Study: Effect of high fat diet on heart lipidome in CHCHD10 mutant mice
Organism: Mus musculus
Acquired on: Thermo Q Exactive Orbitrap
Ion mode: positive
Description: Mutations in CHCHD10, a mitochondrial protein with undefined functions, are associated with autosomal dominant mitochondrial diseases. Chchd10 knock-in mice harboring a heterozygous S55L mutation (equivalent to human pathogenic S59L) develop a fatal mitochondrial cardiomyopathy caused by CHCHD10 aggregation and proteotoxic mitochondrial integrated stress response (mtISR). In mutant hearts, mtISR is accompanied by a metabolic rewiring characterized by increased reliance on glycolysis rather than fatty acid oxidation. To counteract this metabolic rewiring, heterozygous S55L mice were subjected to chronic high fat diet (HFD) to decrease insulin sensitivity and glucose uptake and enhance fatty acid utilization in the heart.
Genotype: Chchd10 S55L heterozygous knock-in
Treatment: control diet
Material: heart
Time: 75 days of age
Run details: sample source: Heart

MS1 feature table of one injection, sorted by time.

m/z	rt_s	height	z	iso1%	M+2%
900.7394	1359	6.5e5	1	70	-
1187.7507	1359	6.2e5	1	65	-
848.7675	1359	4.3e5	1	43	-
781.4573	1360	2.1e6	1	41	-
874.7233	1360	2.1e6	1	59	16
813.6864	1360	8.6e5	-	-	-
1034.8145	1360	7.3e5	1	50	-
798.6794	1360	4.5e5	-	-	-
784.6427	1360	4.2e5	1	73	-
690.6739	1360	3.5e5	-	-	-
342.3077	1360	2.9e5	-	-	-
642.6022	1361	4.1e6	1	42	11
633.5801	1361	2.0e6	1	49	-
787.6662	1361	1.5e6	-	-	-
369.3357	1361	9.4e5	-	-	-
676.6572	1361	8.6e5	1	50	-
816.7041	1361	8.5e5	1	38	-
639.6478	1361	7.8e5	-	-	-
759.6339	1361	4.8e5	-	-	-
643.5291	1361	4.5e5	-	-	-
859.4852	1361	4.5e5	1	48	-
675.5340	1361	3.6e5	-	-	-
651.5900	1361	3.5e5	1	66	-
702.6363	1361	3.5e5	-	-	-
758.6259	1361	2.9e5	-	-	-
982.7840	1361	2.7e5	-	-	-
607.5641	1362	3.4e6	1	38	-
620.7058	1362	2.0e6	1	45	-
720.6500	1362	1.4e6	1	53	13
635.5436	1362	1.1e6	-	-	-
685.6094	1362	6.1e5	-	-	-
712.6814	1362	5.8e5	1	74	-
658.6462	1362	4.8e5	-	-	-
869.7213	1362	4.3e5	-	-	-
663.9481	1362	4.2e5	-	-	-
876.5126	1362	3.2e5	-	-	-
660.5562	1362	2.7e5	-	-	-
864.8718	1362	2.6e5	-	-	-
591.5701	1363	9.9e5	1	38	-
565.5533	1363	9.2e5	-	-	-
583.5664	1363	8.5e5	1	35	-
682.6687	1363	7.0e5	1	54	-
651.5340	1364	2.4e6	-	-	-
737.7474	1364	2.2e6	1	47	16
1058.8351	1364	2.1e6	1	73	40
751.7639	1364	1.8e6	1	60	-
605.5493	1364	1.4e6	-	-	-
694.6804	1364	1.3e6	1	56	-
587.5037	1364	1.3e6	1	50	-
708.6967	1364	1.2e6	1	42	-
609.5809	1364	1.1e6	1	41	-
608.6321	1364	9.2e5	1	48	-
614.6223	1364	7.8e5	1	39	-
723.7309	1364	7.7e5	1	59	-
1010.8129	1364	5.7e5	1	62	-
912.7625	1364	4.8e5	1	68	-
672.6253	1364	4.4e5	-	-	-
696.6126	1364	3.3e5	-	-	-
654.6217	1364	3.2e5	1	45	-
1042.8162	1364	3.0e5	1	65	-
613.5567	1364	2.8e5	-	-	-
722.6273	1364	2.6e5	1	34	-
1032.8194	1366	1.6e6	1	49	-
734.6291	1366	1.1e6	-	-	-
760.6428	1366	1.0e6	1	48	-
855.7424	1366	7.4e5	1	59	-
1128.3138	1366	7.2e5	1	104	-
881.7568	1366	4.8e5	1	89	-
661.6095	1366	4.1e5	-	-	-
613.5177	1366	3.5e5	1	29	-
822.7156	1366	3.0e5	-	-	-
1084.8510	1366	2.9e5	1	90	-
629.5857	1366	2.9e5	-	-	-
807.5719	1366	2.8e5	-	-	-
626.6066	1366	2.8e5	-	-	-
885.7352	1366	2.7e5	-	-	-
994.3282	1367	5.9e6	1	98	86
834.7162	1367	2.1e6	-	-	-
391.2836	1367	1.0e6	1	27	-
1130.3129	1367	8.8e5	1	62	36
635.5945	1367	6.8e5	1	34	-
932.7877	1367	5.5e5	1	73	-
732.6165	1367	5.2e5	1	50	-
698.6453	1367	4.0e5	-	-	-
617.5836	1367	3.8e5	-	-	-
823.7191	1367	2.8e5	-	-	-
610.5388	1367	2.7e5	-	-	-
872.7083	1368	1.3e6	-	-	-
873.7128	1368	1.2e6	-	-	-
891.7827	1368	9.7e5	-	-	-
796.7001	1368	7.5e5	1	64	-
737.0566	1368	5.3e5	-	-	-
850.7829	1368	3.6e5	-	-	-
383.3301	1368	3.2e5	-	-	-
853.4956	1368	2.8e5	-	-	-
835.4856	1369	9.4e5	1	51	-
704.6902	1369	5.0e5	1	63	-
944.7381	1369	4.9e5	1	63	-
1030.8161	1369	4.4e5	1	65	-
876.8000	1369	3.6e5	1	63	-
619.5276	1369	3.0e5	-	-	-
860.7322	1370	1.7e6	1	68	-
708.6486	1370	6.0e5	1	46	-
1171.7524	1370	5.7e5	1	63	-
887.7507	1370	5.3e5	-	-	-
1028.8024	1370	4.2e5	1	69	-
656.6168	1370	2.8e5	-	-	-
824.5990	1370	2.8e5	-	-	-
564.4282	1370	2.7e5	-	-	-
835.7189	1371	1.3e6	-	-	-
699.5938	1371	1.2e6	1	49	-
911.7505	1371	3.0e5	-	-	-
605.5294	1371	2.8e5	-	-	-
828.6489	1373	2.6e6	1	65	20
599.4635	1373	6.2e5	1	60	-
682.6337	1373	5.9e5	1	56	19
812.6233	1374	9.1e5	-	-	-
601.4667	1374	8.1e5	-	-	-
636.5546	1374	7.8e5	-	-	-
853.5173	1374	4.7e5	-	-	-
820.8455	1374	3.1e5	1	51	-
936.7640	1374	2.9e5	1	72	-
664.6593	1375	2.8e6	1	48	9
646.6483	1375	1.9e6	1	45	9
684.6122	1375	1.8e6	1	54	16
892.7173	1375	1.3e6	1	70	25
653.6622	1375	1.3e6	1	29	-
696.6853	1375	1.1e6	1	50	-
794.6192	1375	7.4e5	-	-	-
726.6953	1375	4.1e5	1	45	-
676.9981	1375	3.3e5	1	43	-
1182.9257	1375	3.0e5	-	-	-
1068.3476	1376	4.2e6	1	95	90
736.6436	1376	3.3e6	1	47	13
710.6282	1376	2.6e6	1	49	18
782.6437	1376	7.3e5	1	54	-
653.5484	1376	5.6e5	1	56	-
616.5369	1376	3.9e5	-	-	-
820.7366	1376	3.2e5	-	-	-
622.6489	1376	2.9e5	-	-	-
1158.9039	1376	2.7e5	-	-	-
762.6596	1377	2.4e6	1	55	15
1004.8027	1377	7.0e5	1	65	-
661.9510	1377	4.3e5	-	-	-
660.9510	1377	4.1e5	-	-	-
632.5277	1377	3.7e5	-	-	-
867.7823	1377	3.3e5	-	-	-
664.9439	1377	3.1e5	-	-	-
584.5603	1377	2.9e5	-	-	-
810.7171	1378	2.0e6	1	57	-
1187.7488	1378	7.6e5	1	62	38
687.6263	1378	4.7e5	1	42	-
838.6912	1378	3.7e5	-	-	-
972.8564	1378	3.7e5	1	66	-
637.5580	1378	3.4e5	-	-	-
972.7698	1378	3.2e5	-	-	-
738.0584	1378	3.0e5	-	-	-
836.7314	1380	2.8e6	1	62	26
722.6645	1380	1.7e6	1	58	-
549.4870	1380	1.1e6	1	49	-
662.9464	1380	1.1e6	-	-	-
893.7967	1380	1.0e6	1	45	-
871.7352	1380	9.5e5	-	-	-
857.7569	1380	5.6e5	-	-	-
920.8208	1380	3.1e5	-	-	-
809.4898	1381	2.3e6	-	-	-
372.3185	1381	1.2e6	-	-	-
381.2417	1382	1.3e6	-	-	-
339.3040	1382	5.8e5	-	-	-
449.4130	1382	3.7e5	-	-	-
763.6007	1383	5.5e6	1	52	20
838.6679	1383	3.9e6	-	-	-
617.4549	1383	3.1e6	1	39	-
387.2521	1383	2.9e6	-	-	-
575.4085	1383	2.8e6	1	46	-
549.3931	1383	2.0e6	-	-	-
259.2415	1383	1.8e6	-	-	-
273.2570	1383	1.6e6	-	-	-
643.4717	1383	1.4e6	-	-	-
409.3821	1383	1.4e6	-	-	-
469.3308	1383	1.4e6	-	-	-
478.4480	1383	1.3e6	-	-	-
407.3665	1383	1.2e6	-	-	-
731.5743	1383	1.2e6	-	-	-
313.2884	1383	1.1e6	-	-	-
493.3302	1383	5.4e5	-	-	-
421.3819	1383	4.9e5	-	-	-
423.3978	1383	4.5e5	-	-	-
449.3039	1383	3.6e5	-	-	-
385.2369	1383	3.6e5	-	-	-
777.6168	1384	5.3e6	1	73	-
699.5339	1384	4.6e6	1	69	27
739.5659	1384	4.1e6	1	66	-
373.2365	1384	3.9e6	1	27	-
727.5654	1384	3.5e6	1	58	-
545.5076	1384	3.4e6	1	33	-
833.5830	1384	3.3e6	1	61	-
507.3461	1384	3.2e6	1	36	-
1143.3651	1384	3.2e6	1	80	73
327.3039	1384	3.1e6	-	-	-
599.5526	1384	2.8e6	-	-	-
1142.3666	1384	2.4e6	-	-	-
495.3461	1384	2.3e6	1	25	-
796.7077	1384	2.3e6	-	-	-
796.5691	1384	2.3e6	-	-	-
477.4454	1384	2.2e6	-	-	-
589.4246	1384	2.2e6	1	42	-
521.3620	1384	2.1e6	-	-	-
481.3308	1384	2.1e6	1	28	-
439.2836	1384	2.0e6	-	-	-
427.2837	1384	1.8e6	-	-	-
631.4711	1384	1.8e6	1	61	-
319.1898	1384	1.8e6	-	-	-
823.6573	1384	1.6e6	-	-	-
463.4290	1384	1.6e6	-	-	-
413.2678	1384	1.6e6	-	-	-
914.7796	1384	1.6e6	1	70	-
781.6115	1384	1.6e6	1	73	-
824.6609	1384	1.5e6	-	-	-
950.7329	1384	1.5e6	-	-	-
585.5389	1384	1.4e6	1	30	-
537.3929	1384	1.4e6	-	-	-
657.4870	1384	1.3e6	-	-	-
299.2727	1384	1.3e6	-	-	-
381.3508	1384	1.3e6	-	-	-
865.7067	1384	1.1e6	-	-	-
263.1272	1384	7.6e5	-	-	-
285.2571	1384	6.9e5	-	-	-
597.5385	1384	6.8e5	-	-	-
355.3353	1384	6.6e5	-	-	-
371.2211	1384	6.2e5	-	-	-
355.2258	1384	4.8e5	-	-	-
710.7018	1384	4.5e5	-	-	-
685.5190	1385	3.0e6	1	49	22
331.1898	1385	2.8e6	1	17	-
787.6029	1385	2.1e6	-	-	-
563.4091	1385	2.0e6	-	-	-
600.5572	1385	1.9e6	-	-	-
465.4451	1385	1.9e6	-	-	-
341.3195	1385	1.5e6	-	-	-
453.2992	1385	1.4e6	-	-	-
611.5544	1385	1.1e6	-	-	-
353.3198	1385	7.6e5	-	-	-
725.5475	1385	6.4e5	-	-	-
543.4916	1385	3.9e5	-	-	-
862.7472	1387	3.9e6	1	70	-
888.7643	1387	2.9e6	1	68	-
395.3662	1387	1.9e6	-	-	-
564.4121	1387	1.3e6	-	-	-
615.5336	1387	8.8e5	-	-	-
271.2413	1387	6.7e5	-	-	-
475.4293	1387	6.5e5	-	-	-
678.6755	1388	9.4e5	-	-	-
951.7355	1388	4.6e5	-	-	-
1056.8329	1389	3.1e6	1	72	-
589.5183	1389	7.5e5	-	-	-
899.7659	1389	7.2e5	-	-	-
938.7793	1389	6.9e5	-	-	-
637.6118	1389	6.0e5	-	-	-
617.5129	1389	5.2e5	-	-	-
648.7370	1390	2.6e6	1	50	-
782.5705	1390	5.8e5	-	-	-
618.5127	1390	5.2e5	-	-	-
696.6496	1390	5.1e5	-	-	-
638.5709	1390	4.3e5	1	63	-
1000.8884	1390	4.3e5	-	-	-
636.6640	1390	3.5e5	-	-	-
788.6746	1391	2.7e6	1	45	-
864.7053	1391	9.6e5	-	-	-
890.7237	1391	8.9e5	1	61	-
750.6602	1391	5.3e5	-	-	-
994.8208	1391	4.9e5	1	66	-
873.7550	1391	3.7e5	-	-	-
623.6160	1391	2.9e5	-	-	-
921.3109	1391	2.9e5	-	-	-
810.5996	1393	2.8e6	1	51	-
760.5843	1393	2.3e6	-	-	-
916.7384	1393	7.8e5	-	-	-
835.6019	1393	7.1e5	1	74	-
759.5723	1393	5.8e5	-	-	-
769.5567	1393	5.4e5	-	-	-
634.5402	1393	5.2e5	1	55	-
734.5681	1393	4.6e5	-	-	-
732.7213	1393	4.5e5	-	-	-
341.3045	1393	4.1e5	-	-	-
946.8412	1393	3.8e5	-	-	-
684.6496	1393	3.7e5	-	-	-
698.2544	1393	3.7e5	-	-	-
785.5876	1393	3.3e5	-	-	-
967.7560	1393	3.2e5	-	-	-
900.7708	1393	3.0e5	-	-	-
790.6239	1393	2.8e5	-	-	-
633.5302	1393	2.7e5	-	-	-
629.5496	1394	3.9e6	1	47	-
1032.8342	1394	3.3e6	1	70	32
842.7075	1394	2.5e6	1	62	-
992.7691	1394	1.1e6	1	63	-
794.6449	1394	6.4e5	-	-	-
838.6918	1394	5.3e5	-	-	-
974.8718	1394	4.2e5	-	-	-
614.5711	1394	3.8e5	1	50	-
587.5400	1394	3.1e5	-	-	-
862.8930	1394	2.7e5	-	-	-
680.6908	1395	7.2e5	1	64	-
522.5600	1395	5.5e5	-	-	-
956.8015	1395	5.1e5	1	56	-
661.9507	1395	4.9e5	-	-	-
636.5555	1395	4.7e5	-	-	-
1187.7503	1395	4.3e5	1	67	-
551.5031	1395	4.3e5	-	-	-
550.6276	1395	4.2e5	-	-	-
710.6650	1395	3.9e5	1	65	-
664.9448	1395	3.5e5	-	-	-
772.2733	1395	3.5e5	1	57	-
473.3982	1395	3.2e5	-	-	-
766.5791	1395	3.2e5	-	-	-
680.4794	1395	2.8e5	-	-	-
618.6176	1395	2.7e5	-	-	-
996.3276	1395	2.6e5	-	-	-
738.6595	1396	4.4e6	1	53	-
838.7477	1396	2.5e6	1	60	11
712.6440	1396	2.3e6	1	56	16
942.7527	1396	1.6e6	1	61	-
724.7160	1396	1.3e6	1	47	11
982.8188	1396	7.4e5	1	55	-
1023.8827	1396	5.0e5	1	76	-
849.7719	1396	3.4e5	-	-	-
607.5649	1396	3.4e5	-	-	-
997.8671	1396	3.1e5	1	98	-
398.4352	1396	3.1e5	-	-	-
1018.7834	1396	3.0e5	1	101	-
338.3411	1397	8.6e5	-	-	-
894.8076	1397	5.4e5	1	55	-
917.7416	1397	4.5e5	-	-	-
665.4598	1397	3.4e5	-	-	-
1070.8481	1397	3.4e5	1	99	-
684.2017	1397	2.9e5	-	-	-
885.7866	1397	2.7e5	-	-	-
948.9665	1397	2.6e5	-	-	-
1008.8341	1398	4.4e6	1	65	-
921.8289	1398	5.6e5	1	49	-
802.7638	1398	5.2e5	1	51	-
1121.9944	1398	2.9e5	-	-	-
610.1831	1398	2.7e5	-	-	-
536.1647	1398	2.6e5	-	-	-
890.7791	1400	5.6e6	1	63	-
864.7635	1400	3.7e6	1	62	-
940.7945	1400	5.8e5	1	59	-
1059.8525	1400	5.3e5	-	-	-
870.6952	1400	5.0e5	1	73	-
858.4499	1400	3.0e5	-	-	-
846.2901	1400	2.8e5	-	-	-
837.5208	1401	3.8e6	1	47	15
916.7943	1401	3.5e6	1	72	-
856.7264	1401	1.9e6	1	59	-
726.6593	1401	8.7e5	1	61	-
828.7792	1401	2.7e5	-	-	-
840.7065	1402	2.7e6	1	53	-
1035.8500	1402	5.1e5	-	-	-
768.7428	1402	3.4e5	1	44	-
724.6803	1403	7.9e5	1	56	17
698.6643	1403	7.4e5	1	38	-
631.5633	1403	7.2e5	1	55	-
412.4506	1403	5.8e5	-	-	-
664.7318	1403	4.8e5	1	56	-
943.8125	1403	4.2e5	-	-	-
663.6269	1403	4.1e5	1	47	-
1046.8517	1403	3.3e5	1	76	-
752.6749	1404	1.9e6	1	47	-
738.7309	1404	7.3e5	1	45	-
1084.8659	1404	7.2e5	1	96	46
663.9479	1404	4.4e5	-	-	-
694.7055	1404	4.1e5	1	71	-
313.2732	1404	4.1e5	-	-	-
858.7251	1404	3.9e5	-	-	-
808.6603	1404	3.8e5	-	-	-
896.7109	1404	3.7e5	1	59	-
904.9405	1404	2.8e5	-	-	-
905.9449	1404	2.8e5	-	-	-
832.8827	1404	2.7e5	1	62	-
892.7375	1406	5.9e6	1	73	-
866.7220	1406	4.2e6	1	64	-
1022.8528	1406	4.7e5	1	64	-
665.6426	1406	4.1e5	1	43	-
878.7786	1406	2.8e5	-	-	-
781.6479	1407	2.7e6	1	51	21
515.4247	1407	3.7e5	-	-	-
529.4393	1407	3.4e5	-	-	-
706.7061	1407	3.2e5	-	-	-
1028.8629	1407	3.0e5	1	66	-
852.7623	1407	3.0e5	-	-	-
691.6586	1407	3.0e5	-	-	-
952.8313	1407	2.8e5	-	-	-
847.6776	1407	2.7e5	-	-	-
657.5808	1407	2.6e5	-	-	-
994.7837	1408	3.3e6	1	80	-
778.6907	1408	2.3e6	1	56	-
1020.7987	1408	9.0e5	1	87	-
1060.8634	1408	8.8e5	1	70	-
812.6230	1408	7.2e5	-	-	-
